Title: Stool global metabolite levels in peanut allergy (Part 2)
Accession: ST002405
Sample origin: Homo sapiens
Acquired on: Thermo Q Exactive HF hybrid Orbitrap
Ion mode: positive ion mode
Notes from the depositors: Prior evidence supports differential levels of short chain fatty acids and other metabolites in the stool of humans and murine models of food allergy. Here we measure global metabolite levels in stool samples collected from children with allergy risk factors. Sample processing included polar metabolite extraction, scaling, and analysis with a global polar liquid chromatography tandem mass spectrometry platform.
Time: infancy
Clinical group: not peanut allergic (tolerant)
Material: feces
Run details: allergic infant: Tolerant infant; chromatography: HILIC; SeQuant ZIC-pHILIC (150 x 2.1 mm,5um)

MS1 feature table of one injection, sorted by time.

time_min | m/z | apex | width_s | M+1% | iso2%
8.56 | 226.1282 | 8.3e4 | 16 | - | -
8.59 | 144.9825 | 5.8e5 | 41 | - | -
8.59 | 244.0936 | 5.2e5 | 16 | 8 | -
8.59 | 145.0477 | 2.1e5 | 11 | - | -
8.59 | 119.0166 | 1.9e5 | 10 | - | -
8.59 | 136.0432 | 1.5e5 | 13 | - | -
8.59 | 90.0920 | 1.2e5 | 37 | - | -
8.59 | 153.0411 | 9.4e4 | 15 | - | -
8.59 | 272.1225 | 8.9e4 | 19 | - | -
8.59 | 277.1743 | 8.1e4 | 22 | - | -
8.61 | 239.1011 | 4.7e5 | 22 | 8 | -
8.61 | 214.1273 | 1.9e5 | 31 | - | -
8.61 | 172.0720 | 1.4e5 | 7 | - | -
8.61 | 275.1221 | 1.1e5 | 28 | - | -
8.61 | 205.1192 | 9.9e4 | 9 | - | -
8.61 | 149.0814 | 8.7e4 | 6 | - | -
8.64 | 101.0716 | 3.4e5 | 12 | - | -
8.64 | 146.9806 | 2.1e5 | 54 | - | -
8.64 | 145.0613 | 1.7e5 | 13 | - | -
8.64 | 213.0856 | 1.5e5 | 13 | - | -
8.64 | 132.0748 | 9.2e4 | 18 | - | -
8.67 | 186.0766 | 4.9e5 | 32 | - | -
8.67 | 119.0903 | 3.6e5 | 4 | - | -
8.67 | 206.1390 | 2.7e5 | 16 | - | -
8.67 | 173.1165 | 2.5e5 | 16 | 14 | -
8.67 | 169.0977 | 2.1e5 | 12 | - | -
8.67 | 304.1769 | 1.6e5 | 19 | - | -
8.67 | 172.0722 | 1.4e5 | 13 | - | -
8.67 | 90.0556 | 1.2e5 | 15 | - | -
8.67 | 242.1221 | 1.1e5 | 18 | - | -
8.67 | 205.1175 | 9.5e4 | 15 | - | -
8.67 | 171.1023 | 9.4e4 | 12 | - | -
8.67 | 470.1535 | 9.1e4 | 12 | - | -
8.67 | 187.0615 | 9.0e4 | 17 | - | -
8.67 | 175.0871 | 8.8e4 | 27 | - | -
8.67 | 379.1919 | 8.2e4 | 15 | - | -
8.70 | 191.0857 | 5.0e5 | 16 | - | -
8.70 | 200.1035 | 4.9e5 | 16 | - | -
8.70 | 213.0991 | 4.7e5 | 39 | - | -
8.70 | 168.0659 | 3.2e5 | 26 | - | -
8.70 | 234.0760 | 2.6e5 | 35 | 12 | -
8.70 | 247.0803 | 1.9e5 | 15 | - | -
8.70 | 196.0611 | 1.5e5 | 14 | - | -
8.70 | 304.1736 | 1.4e5 | 16 | - | -
8.70 | 152.0571 | 1.4e5 | 6 | - | -
8.70 | 189.1125 | 1.2e5 | 12 | - | -
8.70 | 188.0922 | 1.2e5 | 24 | - | -
8.70 | 275.1250 | 1.1e5 | 24 | - | -
8.72 | 204.1346 | 5.1e5 | 15 | - | -
8.72 | 332.1798 | 1.5e5 | 24 | - | -
8.72 | 159.0768 | 1.5e5 | 10 | - | -
8.72 | 256.1304 | 1.3e5 | 11 | - | -
8.72 | 247.0776 | 1.3e5 | 20 | - | -
8.72 | 118.1096 | 1.3e5 | 9 | - | -
8.72 | 134.0818 | 8.9e4 | 15 | - | -
8.72 | 242.1247 | 8.2e4 | 18 | - | -
8.74 | 224.1122 | 4.3e5 | 19 | 14 | -
8.74 | 130.0504 | 3.4e5 | 12 | - | -
8.74 | 447.2139 | 2.4e5 | 27 | 21 | -
8.74 | 258.1827 | 8.6e4 | 11 | - | -
8.74 | 213.0859 | 8.5e4 | 11 | - | -
8.74 | 118.0504 | 8.5e4 | 4 | - | -
8.77 | 225.1203 | 3.9e5 | 11 | 26 | -
8.77 | 174.0767 | 3.8e5 | 14 | - | -
8.77 | 234.0780 | 3.1e5 | 33 | - | -
8.77 | 332.1832 | 1.7e5 | 15 | 20 | -
8.77 | 317.0861 | 1.2e5 | 18 | - | -
8.77 | 205.0908 | 1.1e5 | 9 | - | -
8.77 | 74.0608 | 1.1e5 | 41 | - | -
8.79 | 152.0572 | 5.6e5 | 5 | - | -
8.79 | 175.0719 | 4.2e5 | 11 | - | -
8.79 | 258.1324 | 3.2e5 | 12 | 12 | -
8.79 | 149.0814 | 2.8e5 | 17 | - | -
8.79 | 89.1080 | 2.8e5 | 44 | - | -
8.79 | 100.0400 | 2.7e5 | 10 | - | -
8.79 | 139.0589 | 1.8e5 | 6 | - | -
8.79 | 81.0535 | 1.6e5 | 64 | - | -
8.79 | 241.1082 | 1.6e5 | 12 | 20 | -
8.79 | 256.1278 | 1.4e5 | 16 | - | -
8.79 | 131.0707 | 1.3e5 | 19 | - | -
8.79 | 234.0985 | 1.2e5 | 15 | - | -
8.79 | 139.1195 | 1.2e5 | 7 | - | -
8.79 | 159.0773 | 1.1e5 | 8 | - | -
8.79 | 194.0848 | 1.1e5 | 19 | - | -
8.79 | 198.1967 | 9.9e4 | 24 | - | -
8.79 | 85.0403 | 9.7e4 | 19 | - | -
8.79 | 126.0555 | 9.4e4 | 12 | - | -
8.79 | 174.0391 | 9.1e4 | 12 | - | -
8.79 | 81.0454 | 8.4e4 | 11 | - | -
8.79 | 258.1799 | 8.4e4 | 14 | - | -
8.81 | 225.1186 | 4.1e5 | 14 | 25 | -
8.81 | 184.0609 | 3.3e5 | 11 | - | -
8.81 | 258.1348 | 3.1e5 | 15 | 12 | -
8.81 | 449.2295 | 2.0e5 | 19 | 23 | -
8.81 | 214.0900 | 2.0e5 | 42 | - | -
8.81 | 113.0602 | 2.0e5 | 15 | - | -
8.81 | 447.2186 | 1.6e5 | 30 | 28 | -
8.81 | 199.0682 | 1.5e5 | 12 | - | -
8.81 | 118.0508 | 1.5e5 | 11 | - | -
8.81 | 90.0921 | 1.3e5 | 19 | - | -
